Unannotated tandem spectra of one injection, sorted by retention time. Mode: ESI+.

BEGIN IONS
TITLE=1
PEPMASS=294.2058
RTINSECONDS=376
294.2068 999
112.0380 170
284.1910 162
267.1861 87
259.1587 68
266.1786 37
260.1648 36
285.1920 35
100.9804 34
END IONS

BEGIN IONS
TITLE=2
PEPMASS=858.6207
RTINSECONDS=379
316.1879 999
317.1909 157
758.4786 54
318.1935 20
757.4763 20
587.4031 19
759.4821 17
END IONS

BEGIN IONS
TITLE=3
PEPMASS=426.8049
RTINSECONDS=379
328.1821 999
310.1707 887
284.1918 838
266.1813 629
302.2020 510
90.0561 493
329.1852 207
223.1385 174
311.1716 162
285.1958 152
241.1491 151
399.2214 131
259.1607 127
346.1916 119
272.2234 101
303.2036 94
267.1835 79
320.2163 62
183.1755 47
330.1840 47
225.1536 45
224.1415 43
261.1767 40
264.1651 40
243.1653 40
400.2188 34
277.1714 34
355.2287 33
373.2381 33
314.1681 30
312.1737 30
95.0879 29
332.1718 29
239.1337 29
304.2042 27
337.2158 25
END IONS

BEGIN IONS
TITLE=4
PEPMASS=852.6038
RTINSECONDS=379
316.1879 999
757.4752 836
581.3870 725
758.4793 341
582.3901 245
752.5194 226
311.1282 181
328.1819 164
753.5228 111
310.1714 89
399.2201 73
759.4810 58
133.0872 57
583.3929 51
537.3985 46
735.4940 43
277.2186 41
177.1139 38
346.1920 31
599.3969 30
754.5245 28
329.1851 25
736.4969 24
272.2234 23
254.2135 21
493.4088 21
89.0609 21
312.1308 17
284.1902 17
233.1916 16
511.4179 16
400.2231 16
538.4001 16
311.1729 16
417.2292 14
321.2434 13
END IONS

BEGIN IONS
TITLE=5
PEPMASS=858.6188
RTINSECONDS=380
316.1874 999
317.1906 167
758.4769 60
757.4735 22
759.4803 21
318.1932 18
587.4026 14
END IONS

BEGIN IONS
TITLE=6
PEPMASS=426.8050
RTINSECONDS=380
328.1799 999
284.1918 904
310.1705 695
266.1808 667
302.2021 551
90.0562 532
346.1912 218
329.1827 215
285.1926 206
241.1510 193
267.1837 186
399.2183 160
223.1390 156
311.1717 135
272.2225 116
303.2021 105
320.2121 103
136.9215 103
259.1569 100
183.1764 78
254.2123 75
243.1670 57
284.1479 52
373.2341 51
225.1558 48
95.0883 45
264.1624 44
262.1767 44
261.1794 43
239.1344 43
355.2332 42
341.1325 38
332.1726 36
282.1694 34
351.1997 34
273.2267 32
END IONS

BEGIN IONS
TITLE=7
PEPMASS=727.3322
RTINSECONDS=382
727.3329 999
313.2767 30
277.2177 24
316.1883 23
627.4066 19
607.3901 16
625.3976 16
626.4034 15
233.1902 12
628.3982 12
133.0862 10
609.3790 10
177.1132 8
314.2772 8
321.2453 8
603.3580 8
165.0917 6
121.0653 6
647.4351 6
294.2014 5
END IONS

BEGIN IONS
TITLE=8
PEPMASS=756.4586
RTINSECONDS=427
755.4554 999
756.4600 378
END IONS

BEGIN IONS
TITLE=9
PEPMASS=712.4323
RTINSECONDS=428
711.4291 999
712.4324 368
END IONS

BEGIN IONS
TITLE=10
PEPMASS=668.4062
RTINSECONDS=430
667.4026 999
668.4060 349
END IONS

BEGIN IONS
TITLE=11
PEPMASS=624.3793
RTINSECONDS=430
622.0286 999
624.3801 623
540.0058 116
477.9891 44
558.0162 31
393.9703 25
455.9882 24
475.9951 18
331.9531 14
413.9771 14
415.9718 13
541.0095 12
END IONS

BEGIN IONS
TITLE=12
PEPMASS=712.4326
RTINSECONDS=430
712.4329 999
709.4912 30
233.1889 22
277.2122 19
END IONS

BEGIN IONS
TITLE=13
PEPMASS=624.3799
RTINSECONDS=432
622.0287 999
624.3810 284
540.0062 106
477.9886 45
558.0153 35
475.9941 22
393.9700 21
455.9863 20
541.0114 14
413.9764 12
415.9757 11
331.9538 11
END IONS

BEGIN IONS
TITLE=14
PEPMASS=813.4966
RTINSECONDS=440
813.4972 999
101.0601 36
810.5472 34
277.2157 11
279.2230 8
278.2190 8
102.0678 7
811.5432 6
193.0892 6
233.1906 5
END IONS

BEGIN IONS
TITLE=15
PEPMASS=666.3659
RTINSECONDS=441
666.3652 999
277.2160 26
233.1899 24
663.4116 18
607.3790 17
133.0856 13
130.0313 13
89.0624 12
174.0564 11
279.2243 11
608.3965 9
165.0929 8
278.2221 8
664.4082 8
219.0824 7
275.2389 7
218.0840 6
647.4384 6
END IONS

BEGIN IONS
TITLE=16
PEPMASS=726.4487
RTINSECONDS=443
725.4453 999
726.4483 348
END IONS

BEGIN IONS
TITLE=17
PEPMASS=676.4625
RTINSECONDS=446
101.0598 999
676.4646 392
277.2157 275
233.1879 221
165.0926 130
145.0863 106
102.0620 102
133.0860 88
147.0821 81
121.0672 72
177.1136 55
278.2205 53
259.2092 51
321.2431 44
233.1426 38
209.1114 35
333.2822 35
END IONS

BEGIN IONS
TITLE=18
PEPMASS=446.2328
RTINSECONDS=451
446.2345 999
443.3356 123
387.2484 37
277.2142 35
END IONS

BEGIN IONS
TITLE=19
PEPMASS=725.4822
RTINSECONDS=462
725.4812 999
128.9536 6
END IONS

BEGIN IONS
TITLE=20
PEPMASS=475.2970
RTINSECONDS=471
475.3031 999
307.1112 559
363.1732 492
251.0460 438
364.1727 125
308.1115 84
252.0476 72
END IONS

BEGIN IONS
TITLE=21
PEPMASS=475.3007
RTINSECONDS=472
475.3041 999
251.0472 524
307.1093 370
363.1740 337
364.1719 106
308.1124 76
252.0506 41
365.1761 30
END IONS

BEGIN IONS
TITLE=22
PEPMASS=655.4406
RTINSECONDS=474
655.4379 999
129.0923 62
325.2132 25
END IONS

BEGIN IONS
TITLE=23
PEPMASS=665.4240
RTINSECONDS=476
665.4235 999
233.1887 55
133.0859 42
277.2142 41
165.0886 32
663.4711 26
END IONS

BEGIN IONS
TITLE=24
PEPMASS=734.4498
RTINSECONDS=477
734.4499 999
133.0862 103
89.0606 47
128.9519 45
146.0980 37
188.1045 34
134.0893 31
177.1126 30
165.0891 28
354.0782 26
307.2609 24
END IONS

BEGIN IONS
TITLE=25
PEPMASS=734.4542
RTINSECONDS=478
734.4489 999
133.0849 104
177.1123 37
128.9542 31
283.1310 25
732.4708 23
690.4068 22
73.0644 22
END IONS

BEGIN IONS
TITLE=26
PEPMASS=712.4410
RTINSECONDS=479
712.4379 999
89.0607 114
133.0860 80
709.4531 45
239.1056 35
177.1083 30
134.0899 23
END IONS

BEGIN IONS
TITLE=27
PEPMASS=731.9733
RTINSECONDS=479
133.0870 999
89.0603 687
177.1127 620
690.9207 389
134.0895 316
569.3111 316
END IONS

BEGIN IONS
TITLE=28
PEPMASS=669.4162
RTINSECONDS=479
669.4178 999
666.4218 88
128.9554 67
635.4049 41
END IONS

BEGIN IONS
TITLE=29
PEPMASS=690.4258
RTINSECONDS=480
690.4245 999
133.0852 55
89.0599 49
265.1227 27
325.2083 27
128.9547 26
177.1108 20
265.1610 18
213.0918 15
687.4605 15
END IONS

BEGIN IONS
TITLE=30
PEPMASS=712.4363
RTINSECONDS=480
712.4384 999
133.0855 51
709.4304 40
89.0568 28
349.1813 24
END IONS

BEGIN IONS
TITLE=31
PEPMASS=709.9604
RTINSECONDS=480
133.0858 999
668.4040 712
277.2153 559
567.3286 439
END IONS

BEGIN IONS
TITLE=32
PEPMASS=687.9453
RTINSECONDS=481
133.0849 999
177.1121 451
646.4068 317
END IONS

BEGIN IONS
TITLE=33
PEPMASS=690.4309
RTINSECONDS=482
690.4330 999
89.0607 81
646.9098 52
133.0866 34
646.4029 33
END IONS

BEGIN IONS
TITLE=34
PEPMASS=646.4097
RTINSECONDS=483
646.4097 999
177.1162 35
133.0874 29
644.0232 28
134.0936 14
89.0620 12
END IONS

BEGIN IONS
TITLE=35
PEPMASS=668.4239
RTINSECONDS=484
668.4213 999
133.0843 61
624.8852 56
89.0612 56
128.9546 37
END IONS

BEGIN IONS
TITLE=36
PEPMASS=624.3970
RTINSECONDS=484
622.0399 999
540.0151 102
624.3942 63
477.9970 39
558.0278 32
455.9954 25
476.0011 24
393.9766 23
415.9825 12
541.0182 11
413.9836 11
331.9595 10
END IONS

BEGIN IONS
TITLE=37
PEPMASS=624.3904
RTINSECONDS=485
622.0331 999
540.0103 129
624.3880 51
477.9949 47
558.0209 45
393.9739 28
455.9912 26
475.9975 24
331.9567 18
541.0109 17
413.9807 15
415.9763 13
457.9865 12
289.9439 11
END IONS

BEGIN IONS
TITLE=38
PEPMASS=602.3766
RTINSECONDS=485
602.3758 999
89.0615 34
599.3683 27
239.1086 24
133.0863 22
128.9535 19
599.8630 18
177.1109 17
END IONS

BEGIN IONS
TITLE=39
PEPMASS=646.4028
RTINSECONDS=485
646.4022 999
602.8848 97
128.9548 64
END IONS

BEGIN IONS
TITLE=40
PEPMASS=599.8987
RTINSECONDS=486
89.0618 999
133.0873 934
213.0938 319
327.1642 307
265.1217 300
END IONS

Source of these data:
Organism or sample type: Homo sapiens
Mass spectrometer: maXis
Study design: Fecal samples from people with HIV who use opioids and methamphetamine were profiled by untargeted metabolomics. Each sample was run with and without a buffer, alongside blanks and standard mixes. The design mainly compares the two preparations.
Preparation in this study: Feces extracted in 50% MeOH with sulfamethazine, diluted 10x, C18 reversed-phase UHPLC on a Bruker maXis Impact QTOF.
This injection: treatment: with buffer; clinical group: HIV infection with opioid and methamphetamine addiction; extract: 50% methanol; method: C18 RP-UHPLC, Bruker maXis Impact; material: feces
Dataset: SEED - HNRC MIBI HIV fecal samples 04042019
